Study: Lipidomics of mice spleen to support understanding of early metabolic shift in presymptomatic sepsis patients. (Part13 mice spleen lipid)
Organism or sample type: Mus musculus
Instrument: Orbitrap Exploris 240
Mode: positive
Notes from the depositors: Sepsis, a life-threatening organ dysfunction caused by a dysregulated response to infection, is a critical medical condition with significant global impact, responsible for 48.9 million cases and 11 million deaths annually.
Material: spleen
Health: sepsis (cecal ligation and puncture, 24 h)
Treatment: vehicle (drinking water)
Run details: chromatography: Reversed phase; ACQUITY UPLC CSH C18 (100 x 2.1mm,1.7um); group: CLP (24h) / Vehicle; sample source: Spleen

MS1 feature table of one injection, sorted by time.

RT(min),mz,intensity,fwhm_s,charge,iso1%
5.52,599.504,3.6e5,5,1,45
5.52,752.535,2.8e5,6,-,-
5.52,897.481,2.2e5,6,1,60
5.54,972.162,1.9e5,5,1,71
5.55,754.538,1.9e6,7,1,47
5.55,767.136,5.5e5,5,1,70
5.56,818.242,8.7e5,5,1,72
5.56,804.226,8.1e5,5,1,75
5.56,783.110,5.7e5,5,1,66
5.56,745.154,3.1e5,5,-,-
5.56,746.154,2.6e5,6,-,-
5.56,747.152,2.2e5,5,1,51
5.57,517.903,1.5e6,6,2,59
5.57,1034.798,3.8e5,6,1,65
5.57,345.604,2.1e5,5,3,73
5.62,788.269,2.9e5,6,-,-
5.62,789.270,2.4e5,5,1,64
5.63,650.470,2.6e5,10,1,53
5.67,954.244,4.3e5,6,1,84
5.67,516.426,2.8e5,7,1,46
5.67,933.126,2.7e5,6,1,73
5.67,768.532,2.0e5,5,1,65
5.67,572.489,1.8e5,5,1,38
5.68,612.200,1.3e6,7,1,63
5.68,968.260,1.0e6,6,1,88
5.69,940.228,1.0e6,6,1,84
5.69,885.549,5.1e5,6,1,65
5.69,907.531,3.4e5,7,1,56
5.69,833.578,2.7e5,14,-,-
5.70,852.555,4.3e5,9,1,48
5.70,625.519,2.9e5,6,1,51
5.70,923.498,2.7e5,6,1,46
5.71,698.499,1.9e6,5,1,48
5.71,740.546,4.8e5,5,1,44
5.71,681.470,2.5e5,4,1,41
5.71,795.439,1.9e5,12,1,39
5.72,726.530,7.7e5,5,1,43
5.72,739.377,2.3e5,12,1,41
5.74,762.507,4.8e5,6,1,41
5.74,806.496,3.0e5,7,1,45
